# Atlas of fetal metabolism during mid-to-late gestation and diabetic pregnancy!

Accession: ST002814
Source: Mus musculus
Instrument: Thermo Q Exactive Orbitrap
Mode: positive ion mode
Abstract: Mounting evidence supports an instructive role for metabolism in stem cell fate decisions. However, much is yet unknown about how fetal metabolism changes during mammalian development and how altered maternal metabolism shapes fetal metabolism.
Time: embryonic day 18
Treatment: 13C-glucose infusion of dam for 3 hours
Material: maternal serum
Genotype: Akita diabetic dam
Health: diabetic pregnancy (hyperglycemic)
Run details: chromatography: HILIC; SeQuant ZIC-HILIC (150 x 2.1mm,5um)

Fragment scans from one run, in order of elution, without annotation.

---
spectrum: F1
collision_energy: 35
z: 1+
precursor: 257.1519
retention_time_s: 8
peak_list:
  90.0918: 1
  212.0140: 1
  212.0946: 100

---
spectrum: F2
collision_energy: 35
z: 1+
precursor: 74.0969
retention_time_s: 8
peak_list:
  74.0606: 2
  74.0970: 100
  74.1159: 2

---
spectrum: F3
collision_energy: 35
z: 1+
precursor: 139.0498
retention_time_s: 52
peak_list:
  70.0928: 34
  71.9925: 33
  139.0501: 100

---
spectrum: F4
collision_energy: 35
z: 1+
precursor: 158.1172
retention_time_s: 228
peak_list:
  158.0617: 1
  158.0951: 1
  158.1172: 100
  158.1378: 1
  158.1454: 1
  158.1516: 1
  158.1652: 1

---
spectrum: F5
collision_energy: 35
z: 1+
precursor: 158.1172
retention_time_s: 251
peak_list:
  158.0620: 1
  158.0958: 2
  158.1172: 100
  158.1449: 1
  158.1526: 1
  158.1649: 1

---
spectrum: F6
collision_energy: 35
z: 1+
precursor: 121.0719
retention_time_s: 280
peak_list:
  61.0403: 100

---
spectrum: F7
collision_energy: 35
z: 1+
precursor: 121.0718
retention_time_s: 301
peak_list:
  61.0403: 48
  62.0437: 41
  63.0445: 49
  100.0249: 100
  118.0353: 85

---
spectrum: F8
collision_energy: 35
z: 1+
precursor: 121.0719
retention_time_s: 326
peak_list:
  65.6965: 18
  75.1133: 18
  75.6852: 18
  79.3958: 21
  80.4868: 22
  86.7700: 19
  89.6769: 21
  91.2854: 24
  100.0244: 100
  118.0353: 83

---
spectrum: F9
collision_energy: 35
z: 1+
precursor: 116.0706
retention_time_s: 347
peak_list:
  70.0657: 100
  116.0706: 47

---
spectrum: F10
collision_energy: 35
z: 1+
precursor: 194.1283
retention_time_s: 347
peak_list:
  71.0609: 1
  72.0813: 1
  123.0110: 1
  124.0755: 1
  151.0861: 1
  194.1284: 100

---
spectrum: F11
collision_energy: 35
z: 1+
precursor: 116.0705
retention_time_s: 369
peak_list:
  70.0657: 100
  116.0707: 44

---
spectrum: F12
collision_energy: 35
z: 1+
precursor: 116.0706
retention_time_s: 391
peak_list:
  70.0657: 100
  116.0707: 47

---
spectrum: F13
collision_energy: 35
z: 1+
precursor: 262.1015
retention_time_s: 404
peak_list:
  81.0452: 14
  82.0486: 1
  127.0141: 2
  127.0501: 100
  127.0917: 1
  128.0538: 12
  129.0552: 1
  136.0594: 1

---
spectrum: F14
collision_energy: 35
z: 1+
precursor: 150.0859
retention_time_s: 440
peak_list:
  85.0482: 1
  86.0299: 1
  86.0515: 67
  87.0548: 11
  103.0778: 6
  104.0616: 3
  132.0565: 2
  133.0184: 2
  133.0597: 100
  150.0862: 8

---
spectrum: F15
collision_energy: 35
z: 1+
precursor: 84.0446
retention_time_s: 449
peak_list:
  56.0502: 13
  84.0448: 100

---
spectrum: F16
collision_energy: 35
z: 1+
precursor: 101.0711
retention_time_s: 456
peak_list:
  56.0502: 9
  59.0610: 2
  84.0232: 2
  84.0448: 100
  101.0712: 1

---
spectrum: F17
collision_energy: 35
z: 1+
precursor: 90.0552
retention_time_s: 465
peak_list:
  62.0212: 6
  72.0813: 18
  90.0553: 100

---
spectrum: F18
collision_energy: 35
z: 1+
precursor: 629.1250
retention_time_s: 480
peak_list:
  141.1021: 3
  255.0460: 5
  271.0768: 6
  289.0875: 8
  315.0664: 100
  391.0670: 3
  412.1036: 5
  424.1049: 5
  442.1252: 3
  456.0941: 7
  470.1116: 4
  514.0994: 19
  539.1310: 4
  629.1255: 20

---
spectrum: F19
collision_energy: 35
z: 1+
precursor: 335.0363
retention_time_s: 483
peak_list:
  60.9583: 22
  125.1072: 11
  168.0157: 14
  186.0263: 13
  203.0679: 33
  205.0472: 14
  221.0782: 27
  229.0470: 70
  235.0574: 14
  247.0577: 100
  265.0679: 25
  273.0364: 44
  291.0470: 54
  309.0579: 22

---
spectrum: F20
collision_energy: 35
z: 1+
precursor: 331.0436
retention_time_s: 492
peak_list:
  56.9654: 19
  125.1071: 11
  164.0225: 13
  181.0640: 11
  199.0749: 38
  201.0542: 15
  217.0855: 17
  225.0540: 100
  231.0647: 11
  243.0647: 82
  261.0747: 15
  269.0436: 51
  287.0540: 53
  305.0651: 17

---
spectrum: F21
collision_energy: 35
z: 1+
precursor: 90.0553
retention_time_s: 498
peak_list:
  72.0814: 100
  90.0557: 30

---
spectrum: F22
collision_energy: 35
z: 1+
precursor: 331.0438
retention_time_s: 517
peak_list:
  56.9654: 17
  164.0228: 12
  182.0331: 13
  199.0750: 35
  201.0540: 15
  217.0854: 32
  218.0324: 9
  225.0542: 74
  231.0648: 14
  243.0648: 100
  261.0746: 18
  269.0437: 41
  287.0544: 54
  305.0651: 24

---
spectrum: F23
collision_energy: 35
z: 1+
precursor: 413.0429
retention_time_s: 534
peak_list:
  185.0779: 3
  201.1099: 4
  227.0875: 5
  229.0667: 8
  245.0997: 5
  253.0678: 3
  255.0459: 14
  261.0949: 4
  271.0770: 12
  273.0578: 5
  287.0725: 6
  289.0871: 18
  297.0584: 5
  315.0666: 100

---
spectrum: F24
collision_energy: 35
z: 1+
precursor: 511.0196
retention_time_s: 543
peak_list:
  227.0876: 1
  229.0671: 2
  255.0464: 4
  271.0774: 4
  273.0561: 2
  287.0717: 2
  289.0872: 6
  297.0562: 1
  314.9243: 1
  315.0665: 100

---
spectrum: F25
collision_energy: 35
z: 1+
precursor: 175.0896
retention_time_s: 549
peak_list:
  50.0113: 28
  70.0659: 41
  97.8766: 35
  102.0554: 86
  113.0712: 45
  127.1528: 36
  159.0766: 100

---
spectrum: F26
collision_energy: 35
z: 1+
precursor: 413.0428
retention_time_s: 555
peak_list:
  183.0972: 2
  185.0772: 3
  201.1077: 4
  227.0870: 7
  229.0665: 8
  245.0986: 4
  255.0455: 13
  261.0926: 4
  271.0768: 13
  273.0557: 4
  287.0717: 7
  289.0871: 18
  297.0554: 6
  315.0664: 100

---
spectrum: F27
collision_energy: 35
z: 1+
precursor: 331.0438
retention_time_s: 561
peak_list:
  56.9654: 19
  125.1072: 10
  164.0227: 15
  182.0332: 12
  199.0750: 33
  201.0546: 13
  217.0855: 25
  225.0541: 71
  231.0648: 12
  243.0648: 100
  261.0751: 20
  269.0438: 40
  287.0544: 54
  305.0648: 20

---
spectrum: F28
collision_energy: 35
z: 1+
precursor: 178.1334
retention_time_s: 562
peak_list:
  178.0667: 1
  178.1082: 2
  178.1336: 100
  178.1665: 1
  178.1919: 1

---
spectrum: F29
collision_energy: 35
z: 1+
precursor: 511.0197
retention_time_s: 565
peak_list:
  227.0872: 1
  229.0663: 2
  245.0967: 1
  255.0456: 5
  271.0769: 4
  289.0879: 6
  297.0567: 2
  315.0666: 100
  315.2117: 1

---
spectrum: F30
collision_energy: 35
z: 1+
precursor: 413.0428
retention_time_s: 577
peak_list:
  185.0769: 3
  201.1080: 4
  227.0872: 5
  229.0664: 9
  243.0828: 2
  245.0986: 4
  255.0459: 14
  261.0920: 5
  271.0766: 15
  273.0565: 4
  287.0714: 7
  289.0874: 20
  297.0565: 6
  315.0665: 100

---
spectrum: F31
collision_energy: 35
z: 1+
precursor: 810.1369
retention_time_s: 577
peak_list:
  70.0658: 94
  84.0448: 81
  84.0813: 76
  86.0968: 100
  129.1024: 54
  133.1411: 39
  159.0921: 41
  161.8709: 41
  270.1177: 38
  303.9026: 43
  570.0648: 42

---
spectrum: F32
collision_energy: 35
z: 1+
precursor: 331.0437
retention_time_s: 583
peak_list:
  56.9653: 18
  125.1069: 12
  164.0226: 18
  181.0647: 14
  199.0750: 41
  201.0542: 15
  217.0856: 19
  225.0541: 93
  231.0650: 13
  243.0649: 100
  261.0751: 21
  269.0437: 51
  287.0542: 61
  305.0648: 21

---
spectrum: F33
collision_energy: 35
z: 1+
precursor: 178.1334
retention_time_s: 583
peak_list:
  178.0724: 1
  178.0997: 1
  178.1335: 100
  178.1645: 1
  178.1873: 1
  178.2051: 1

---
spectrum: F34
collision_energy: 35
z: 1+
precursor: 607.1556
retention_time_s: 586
peak_list:
  132.0652: 1
  160.0600: 6
  201.1078: 1
  227.0869: 3
  229.0663: 4
  245.0980: 2
  255.0455: 7
  261.0924: 2
  271.0767: 8
  273.0563: 2
  287.0714: 3
  289.0872: 10
  297.0557: 4
  315.0663: 100

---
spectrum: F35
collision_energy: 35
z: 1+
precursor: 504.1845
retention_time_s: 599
peak_list:
  212.0946: 100
  212.1723: 1

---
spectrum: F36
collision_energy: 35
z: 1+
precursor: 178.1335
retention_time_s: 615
peak_list:
  88.0220: 1
  178.1336: 100

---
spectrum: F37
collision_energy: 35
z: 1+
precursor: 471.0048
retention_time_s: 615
peak_list:
  97.0764: 14
  155.8994: 100
  172.9024: 47
  173.9099: 41
  190.9136: 10
  191.9213: 16
  274.0095: 16
  299.9893: 10
  318.0018: 9
  331.9791: 20
  334.0329: 11
  360.0114: 19
  378.0207: 13
  404.0016: 19

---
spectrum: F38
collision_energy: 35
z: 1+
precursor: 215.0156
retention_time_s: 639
peak_list:
  76.0341: 4
  113.9953: 5
  169.0107: 6
  208.7692: 5
  215.0156: 100

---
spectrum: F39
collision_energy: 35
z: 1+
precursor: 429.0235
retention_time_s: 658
peak_list:
  103.0134: 10
  131.0076: 5
  132.9870: 99
  147.0031: 16
  173.8432: 4
  174.9684: 4
  176.9759: 6
  190.9925: 6
  218.9873: 5
  236.9976: 100
  244.8090: 5
  308.2949: 5

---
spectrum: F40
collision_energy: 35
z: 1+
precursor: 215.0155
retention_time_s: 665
peak_list:
  74.0968: 15
  96.9722: 15
  215.0155: 100

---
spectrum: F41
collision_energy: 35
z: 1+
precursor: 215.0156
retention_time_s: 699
peak_list:
  52.9196: 32
  65.8958: 36
  74.0975: 39
  82.0732: 41
  142.0049: 48
  215.0159: 100

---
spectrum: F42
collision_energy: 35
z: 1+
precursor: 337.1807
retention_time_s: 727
peak_list:
  130.0862: 1
  191.0056: 2
  191.0764: 100

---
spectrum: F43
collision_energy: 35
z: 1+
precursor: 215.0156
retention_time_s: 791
peak_list:
  54.0298: 90
  60.7827: 93
  63.0883: 96
  129.6976: 100

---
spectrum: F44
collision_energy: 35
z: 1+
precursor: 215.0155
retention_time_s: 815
peak_list:
  51.7889: 71
  135.5579: 94
  147.1913: 83
  163.3135: 81
  180.9638: 100
  212.6709: 78

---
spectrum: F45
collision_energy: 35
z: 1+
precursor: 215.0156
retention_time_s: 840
peak_list:
  74.0968: 78
  139.0441: 79
  180.9198: 100
  195.2439: 82

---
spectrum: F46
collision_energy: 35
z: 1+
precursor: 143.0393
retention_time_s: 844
peak_list:
  61.9228: 3
  97.0080: 14
  120.0236: 100
  126.8475: 3

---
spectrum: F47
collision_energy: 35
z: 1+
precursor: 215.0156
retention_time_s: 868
peak_list:
  55.5066: 72
  61.2331: 76
  61.6875: 96
  66.7884: 72
  77.7690: 78
  91.2877: 93
  95.7926: 81
  125.0071: 100
  154.8696: 79
  165.7368: 81
  198.4465: 94

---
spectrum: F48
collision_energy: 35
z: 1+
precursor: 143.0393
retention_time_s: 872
peak_list:
  57.0481: 3
  68.0626: 2
  78.9979: 3
  81.8889: 3
  97.0083: 13
  97.1018: 5
  120.0236: 100
  124.9378: 4
  130.0136: 3
  135.1033: 3

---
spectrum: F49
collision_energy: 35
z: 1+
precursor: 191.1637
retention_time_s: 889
peak_list:
  57.0707: 16
  59.0497: 100
  62.2415: 12
  69.2550: 11
  84.0816: 11
  121.7244: 14

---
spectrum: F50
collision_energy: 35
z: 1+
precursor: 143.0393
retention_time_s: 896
peak_list:
  54.9741: 2
  66.9186: 3
  78.9977: 2
  97.0078: 17
  98.0610: 4
  102.0133: 4
  120.0236: 100
  124.9377: 4
  143.0392: 2

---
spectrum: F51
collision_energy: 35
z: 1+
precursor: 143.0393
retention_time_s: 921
peak_list:
  97.0079: 15
  97.1017: 4
  120.0236: 100
  125.0968: 2

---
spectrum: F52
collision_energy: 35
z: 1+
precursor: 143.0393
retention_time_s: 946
peak_list:
  78.9976: 3
  83.9833: 2
  97.0079: 16
  98.0603: 3
  102.0135: 4
  120.0236: 100
  124.9373: 3
  143.0398: 4

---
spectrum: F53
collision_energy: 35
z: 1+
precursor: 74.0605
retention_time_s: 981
peak_list:
  60.3865: 100

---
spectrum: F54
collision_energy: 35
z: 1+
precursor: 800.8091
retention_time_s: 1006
peak_list:
  128.9182: 1
  128.9534: 100
  128.9943: 2
  446.8448: 3
  552.8098: 8

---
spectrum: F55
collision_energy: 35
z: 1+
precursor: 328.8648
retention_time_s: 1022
peak_list:
  144.9272: 20
  160.8423: 1
  160.9010: 100
  160.9231: 1
  160.9524: 2
  176.8753: 1

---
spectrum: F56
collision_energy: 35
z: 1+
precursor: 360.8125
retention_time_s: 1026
peak_list:
  160.9010: 17
  176.8134: 2
  176.8750: 100
  176.9007: 1

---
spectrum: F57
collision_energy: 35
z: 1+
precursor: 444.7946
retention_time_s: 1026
peak_list:
  160.9011: 21
  176.8132: 2
  176.8500: 1
  176.8750: 100
  176.9069: 1
  282.8381: 4
  298.8120: 1

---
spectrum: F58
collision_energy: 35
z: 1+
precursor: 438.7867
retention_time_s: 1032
peak_list:
  176.8139: 1
  176.8427: 1
  176.8750: 100
  176.9000: 2

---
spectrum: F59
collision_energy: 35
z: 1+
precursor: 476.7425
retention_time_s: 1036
peak_list:
  176.8151: 1
  176.8750: 100
  176.9430: 1
  314.7864: 8

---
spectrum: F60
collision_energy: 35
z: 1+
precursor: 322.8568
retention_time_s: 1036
peak_list:
  94.9298: 6
  160.8496: 1
  160.9010: 100
  160.9599: 2
  176.8750: 59
  176.9438: 1
  216.8676: 2
  222.2783: 1
  277.0692: 1
